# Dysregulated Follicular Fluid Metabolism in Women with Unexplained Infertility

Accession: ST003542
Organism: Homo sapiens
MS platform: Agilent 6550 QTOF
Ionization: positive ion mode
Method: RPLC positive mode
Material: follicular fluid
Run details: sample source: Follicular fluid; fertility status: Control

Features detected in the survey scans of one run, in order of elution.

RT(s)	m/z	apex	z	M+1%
613	422.3910	5.1e3	-	-
613	443.3420	4.7e3	-	-
613	576.2725	4.5e3	-	-
613	381.3663	4.2e3	-	-
615	441.2922	1.5e4	-	-
615	723.5775	1.5e4	1	49
615	478.4167	1.5e4	-	-
615	447.3745	1.3e4	1	35
615	569.4108	1.3e4	-	-
615	368.3818	1.3e4	-	-
615	393.3671	1.1e4	-	-
615	142.9991	9.9e3	-	-
615	445.3606	9.6e3	-	-
615	411.3727	9.4e3	-	-
615	812.6171	9.1e3	-	-
615	823.5934	9.0e3	-	-
615	466.4149	8.8e3	-	-
615	423.3759	8.7e3	-	-
615	158.1513	8.6e3	-	-
615	578.4125	8.0e3	1	51
615	395.3802	7.7e3	-	-
615	529.5220	7.3e3	-	-
615	560.3969	7.0e3	-	-
615	455.3426	6.9e3	-	-
615	494.4123	6.6e3	-	-
615	424.4076	6.2e3	-	-
615	514.4369	6.1e3	-	-
615	102.1262	5.9e3	-	-
615	181.1556	5.8e3	-	-
615	508.4309	5.7e3	-	-
615	467.3815	5.6e3	-	-
615	395.4292	5.5e3	-	-
615	129.9918	5.5e3	-	-
615	495.4039	5.3e3	-	-
615	486.3992	5.1e3	-	-
618	582.4647	1.4e4	1	43
618	656.5354	1.4e4	1	43
618	449.3561	1.3e4	1	43
618	457.3587	1.3e4	-	-
618	470.4470	1.3e4	-	-
618	498.4436	9.5e3	-	-
618	554.4690	9.2e3	-	-
618	510.4422	8.7e3	-	-
618	449.3883	8.3e3	-	-
618	411.4240	8.1e3	-	-
618	389.3360	7.7e3	-	-
618	163.1455	7.5e3	-	-
618	349.3409	7.4e3	-	-
618	556.4307	7.3e3	-	-
618	526.4733	7.1e3	-	-
618	426.3550	6.7e3	-	-
618	587.4207	6.5e3	-	-
618	123.0787	5.9e3	-	-
618	387.1783	5.7e3	-	-
618	543.3206	5.5e3	-	-
618	443.3826	5.4e3	-	-
618	135.1145	5.4e3	-	-
618	312.1560	5.1e3	-	-
618	398.3214	4.8e3	-	-
621	751.6086	1.5e4	1	49
621	571.4253	1.4e4	1	38
621	447.3406	1.3e4	-	-
621	223.1658	1.2e4	-	-
621	105.0683	1.2e4	-	-
621	487.4071	1.2e4	-	-
621	419.2288	1.2e4	-	-
621	109.0996	1.1e4	-	-
621	613.4349	1.1e4	1	58
621	363.1665	1.0e4	-	-
621	652.5333	1.0e4	1	47
621	115.0525	1.0e4	-	-
621	851.6237	8.9e3	-	-
621	492.3976	8.6e3	-	-
621	295.2220	8.5e3	-	-
621	527.3990	8.4e3	-	-
621	461.3545	8.3e3	-	-
621	123.1147	8.2e3	-	-
621	453.3970	8.0e3	-	-
621	459.3746	7.9e3	-	-
621	439.3714	7.2e3	-	-
621	461.3894	7.0e3	-	-
621	469.3930	6.8e3	-	-
621	445.3962	6.6e3	-	-
621	463.4058	6.3e3	-	-
621	205.1551	5.8e3	-	-
621	149.1300	5.3e3	-	-
621	483.3690	5.2e3	-	-
621	207.1708	5.0e3	-	-
621	607.2463	4.9e3	-	-
621	131.0834	4.9e3	-	-
624	409.3784	1.4e4	1	37
624	317.2614	1.4e4	-	-
624	550.4669	1.2e4	-	-
624	327.2479	1.1e4	-	-
624	437.3900	1.1e4	-	-
624	582.4988	1.0e4	-	-
624	635.4585	1.0e4	-	-
624	536.4609	1.0e4	-	-
624	600.5113	9.8e3	-	-
624	485.3905	9.3e3	-	-
624	313.2694	8.8e3	-	-
624	555.4355	8.6e3	-	-
624	261.2173	8.4e3	-	-
624	588.5082	8.1e3	-	-
624	472.4298	8.0e3	-	-
624	554.5041	7.9e3	-	-
624	816.6283	7.6e3	-	-
624	161.1299	7.1e3	-	-
624	772.6005	6.8e3	-	-
624	175.1451	6.3e3	-	-
624	490.4527	6.3e3	-	-
624	586.4170	6.2e3	-	-
624	633.4921	6.2e3	-	-
624	128.0599	5.7e3	-	-
624	741.5423	5.3e3	-	-
624	133.0990	5.3e3	-	-
624	437.4269	5.3e3	-	-
624	179.1400	5.0e3	-	-
624	117.0682	4.7e3	-	-
624	121.0992	4.7e3	-	-
624	651.5063	4.3e3	-	-
627	608.5108	1.4e4	-	-
627	515.4392	1.4e4	-	-
627	670.5526	1.3e4	1	48
627	492.4338	1.1e4	-	-
627	118.0855	1.1e4	-	-
627	510.4804	1.1e4	-	-
627	528.4848	9.3e3	-	-
627	669.4869	9.0e3	-	-
627	367.3309	8.8e3	-	-
627	603.5051	8.8e3	-	-
627	860.6535	7.8e3	-	-
627	489.4208	7.4e3	-	-
627	882.5797	7.2e3	-	-
627	499.4444	6.8e3	-	-
627	527.4748	6.1e3	-	-
627	860.5982	5.9e3	-	-
627	487.4415	5.5e3	-	-
627	396.4140	5.2e3	-	-
627	243.2069	4.9e3	-	-
627	473.4313	4.8e3	-	-
627	668.5515	4.5e3	-	-
629	492.4696	1.5e4	-	-
629	498.4798	1.5e4	1	36
629	538.4737	1.4e4	-	-
629	545.4818	1.1e4	-	-
629	672.5667	1.1e4	-	-
629	588.4331	9.6e3	-	-
629	671.4961	8.4e3	-	-
629	696.5663	8.1e3	-	-
629	904.6803	7.1e3	-	-
629	612.4309	7.1e3	-	-
629	948.7060	6.3e3	-	-
629	625.4095	6.1e3	-	-
632	543.4703	1.4e4	-	-
632	516.4230	1.4e4	-	-
632	517.4509	1.3e4	-	-
632	844.6037	1.2e4	1	57
632	536.4914	1.1e4	-	-
632	451.4915	9.2e3	-	-
632	686.4555	8.8e3	-	-
632	555.5066	8.6e3	-	-
632	553.4766	8.5e3	-	-
632	489.4583	8.4e3	-	-
632	606.4441	7.5e3	-	-
632	283.2596	6.4e3	-	-
632	992.7313	6.1e3	-	-
632	816.5639	5.0e3	-	-
635	583.4071	1.5e4	-	-
635	584.4179	1.5e4	-	-
635	355.2790	1.0e4	-	-
635	165.0882	1.0e4	-	-
635	553.3892	8.7e3	-	-
635	680.5677	8.6e3	-	-
635	814.5492	6.4e3	1	60
635	607.4458	5.2e3	-	-
638	687.5341	1.2e4	1	50
638	581.4418	1.0e4	-	-
638	264.2646	9.0e3	-	-
638	567.4113	8.5e3	-	-
638	656.5696	8.1e3	1	53
638	790.5492	7.9e3	1	52
638	468.4706	7.6e3	-	-
638	566.4044	7.6e3	-	-
638	502.4888	6.7e3	-	-
638	718.5467	6.0e3	-	-
638	610.1763	5.9e3	-	-
638	454.4912	5.7e3	-	-
638	550.3994	5.0e3	-	-
638	509.4953	5.0e3	-	-
638	777.6593	4.5e3	-	-
641	752.5789	1.4e4	1	75
641	796.6048	1.4e4	1	45
641	549.4047	1.1e4	-	-
641	551.4163	1.0e4	-	-
641	711.5293	9.0e3	1	57
641	840.6287	8.6e3	1	57
641	476.3589	8.0e3	-	-
641	653.4365	6.6e3	-	-
641	962.6583	6.1e3	-	-
641	658.5868	6.0e3	-	-
641	884.6537	6.0e3	1	51
641	813.6721	5.7e3	-	-
641	637.4602	5.3e3	-	-
641	739.5149	5.1e3	-	-
641	583.5353	4.6e3	-	-
641	567.5666	4.3e3	-	-
641	811.6538	3.7e3	-	-
641	684.6013	3.2e3	-	-
645	719.5601	1.4e4	1	50
645	798.5548	1.4e4	1	50
645	572.4807	9.3e3	1	42
645	772.5408	9.3e3	1	61
645	800.5693	6.9e3	1	62
645	721.5718	6.6e3	-	-
645	796.5389	5.7e3	-	-
645	124.9982	5.4e3	-	-
645	802.5795	5.0e3	-	-
645	787.6542	4.7e3	-	-
645	824.6344	4.7e3	-	-
645	775.6433	4.6e3	1	66
645	681.4849	4.4e3	-	-
645	822.5553	4.4e3	-	-
645	370.2522	3.9e3	-	-
645	928.6804	3.7e3	-	-
645	737.5714	3.6e3	-	-
645	815.6866	3.0e3	-	-
647	776.5659	1.4e4	1	56
647	715.5641	1.2e4	-	-
647	685.5545	5.8e3	1	48
647	786.4987	4.8e3	1	55
647	599.4941	4.7e3	-	-
647	684.1930	4.6e3	-	-
647	868.6600	3.6e3	-	-
647	554.5431	3.4e3	-	-
647	723.0405	2.9e3	-	-
647	803.6502	2.6e3	-	-
647	824.5672	2.5e3	-	-
650	607.3829	9.0e3	-	-
650	755.5922	8.6e3	-	-
650	803.5929	7.2e3	-	-
650	779.5916	5.7e3	-	-
650	371.2595	5.5e3	-	-
650	623.4942	4.6e3	-	-
650	575.4946	4.1e3	-	-
650	610.6140	3.0e3	-	-
650	400.2805	2.5e3	-	-
650	601.5100	2.4e3	-	-
650	803.5305	2.3e3	-	-
654	565.5581	1.5e4	-	-
654	717.5772	1.3e4	-	-
654	805.6070	1.1e4	-	-
654	694.4875	6.8e3	-	-
654	854.5595	3.5e3	1	61
654	870.5904	1.5e3	1	65
654	313.2692	1.5e3	-	-
654	846.5908	1.4e3	-	-
654	337.2677	1.3e3	-	-
654	750.0346	1.2e3	-	-
657	752.5489	1.4e4	-	-
657	828.5408	8.1e3	-	-
657	594.5734	7.6e3	1	44
657	771.5638	3.4e3	-	-
657	735.6496	2.2e3	1	61
657	339.2840	9.1e2	-	-
662	551.4957	1.8e3	-	-
662	299.2321	1.7e3	-	-
662	577.5091	1.6e3	-	-
662	790.0375	6.1e2	-	-
662	848.6023	5.6e2	-	-
662	630.6070	5.6e2	-	-
670	596.5890	7.9e3	1	39
670	579.5257	1.7e3	1	45
670	494.5584	7.0e2	-	-
673	790.5639	7.0e3	1	48
673	622.6047	2.2e3	1	46
673	632.6243	5.4e2	-	-
673	552.4243	4.3e2	-	-
676	647.4498	3.1e3	1	48
676	625.6232	1.2e3	-	-
676	796.0622	4.0e2	-	-
679	607.5569	9.5e2	-	-
679	341.3005	4.5e2	-	-
684	733.6058	4.9e3	-	-
684	522.5894	1.7e3	1	45
689	887.5526	1.7e3	1	47
689	863.5527	6.5e2	-	-
692	627.5260	5.5e3	1	47
692	856.5721	3.6e3	1	53
692	550.6210	3.1e3	-	-
692	858.5878	2.0e3	-	-
692	524.5518	9.4e2	-	-
692	779.5911	6.7e2	-	-
696	818.5964	1.1e4	1	53
696	720.5796	9.8e3	1	43
696	718.5663	7.1e3	-	-
696	723.7236	4.6e3	-	-
696	844.6098	3.0e3	1	58
696	842.5942	1.1e3	1	52
696	412.7706	8.1e2	-	-
696	424.7710	6.7e2	-	-
696	651.5250	6.6e2	-	-
699	846.6261	1.3e4	1	57
699	751.7536	6.9e3	1	54
699	862.6216	5.0e3	1	52
699	781.6073	4.6e3	-	-
699	860.6051	3.5e3	1	59
699	870.6258	2.6e3	-	-
699	629.5401	1.9e3	1	36
704	864.6369	6.4e3	-	-
704	792.6955	4.7e3	1	52
704	750.7235	3.7e3	-	-
704	831.6256	2.3e3	-	-
704	768.6960	1.8e3	-	-
704	896.6409	1.6e3	-	-
704	767.7513	1.3e3	-	-
704	129.9916	1.2e3	-	-
706	716.6239	1.1e4	1	53
706	778.7545	7.7e3	-	-
706	794.7122	7.3e3	1	50
706	898.6559	7.1e3	-	-
706	866.6534	6.7e3	1	48
706	819.7093	6.7e3	-	-
706	831.6907	6.4e3	1	57
706	868.7269	6.3e3	1	62
706	894.8498	5.9e3	1	67
706	779.7758	5.6e3	1	58
706	912.8594	5.5e3	1	54
706	892.8332	5.3e3	1	57
706	719.5673	5.3e3	-	-
706	842.6513	5.0e3	1	51
706	842.7060	4.7e3	-	-
706	910.8449	4.3e3	1	67
706	669.5493	3.2e3	-	-
706	914.8713	2.9e3	-	-
706	892.7247	2.8e3	-	-
706	688.5927	2.8e3	-	-
706	305.2428	2.4e3	-	-
706	693.5494	2.4e3	-	-
706	866.8166	2.4e3	-	-
706	630.6098	2.3e3	-	-
706	892.6725	2.3e3	-	-
706	884.8298	2.0e3	-	-
706	381.3451	1.7e3	-	-
706	795.7808	1.5e3	-	-
709	860.7600	1.3e4	1	53
709	910.7731	1.1e4	1	61
709	714.6086	7.2e3	1	47
709	806.7859	6.4e3	-	-
709	836.7572	6.0e3	1	55
709	573.4795	5.4e3	1	37
709	807.8035	4.5e3	-	-
709	944.7582	3.9e3	1	67
709	825.7599	3.7e3	-	-
709	934.7767	2.9e3	-	-
709	547.4642	2.8e3	-	-
709	632.6246	2.8e3	-	-
709	944.8123	2.7e3	1	59
709	647.5669	2.6e3	-	-
709	918.7420	2.5e3	1	91
709	523.4649	2.3e3	-	-
709	805.6768	1.8e3	-	-
709	255.2065	1.2e3	-	-
713	862.7742	1.3e4	1	56
713	599.4950	1.3e4	1	45
713	946.7742	9.1e3	1	64
713	549.4797	7.1e3	1	42
713	972.7889	6.4e3	1	62
713	863.6791	2.9e3	-	-
713	893.6867	2.6e3	-	-
715	974.8039	1.1e4	1	54
715	551.4955	9.0e3	1	40
715	936.7899	4.2e3	1	63
715	135.1144	4.2e3	-	-
715	189.1611	3.1e3	-	-
715	894.6843	3.1e3	-	-
715	962.8056	1.9e3	-	-
718	839.6841	1.4e4	1	53
718	649.5825	6.5e3	1	49
718	938.8035	5.7e3	1	57
718	257.2223	5.2e3	-	-
718	215.1760	3.7e3	-	-
718	203.1762	3.5e3	-	-
718	273.2535	2.9e3	-	-
718	313.2832	2.8e3	-	-
718	372.3561	2.8e3	-	-
718	217.1916	2.8e3	-	-
718	838.7722	2.6e3	1	56
718	128.0598	2.0e3	-	-
718	159.1142	1.9e3	-	-
718	131.0835	1.8e3	-	-
722	908.7442	1.2e4	-	-
722	864.7894	1.1e4	1	53
722	161.1299	9.4e3	-	-
722	940.8180	6.7e3	1	64
722	909.7588	6.6e3	-	-
722	287.2687	4.2e3	-	-
722	247.2383	2.2e3	-	-
722	219.2071	2.1e3	-	-
722	964.8203	2.1e3	-	-
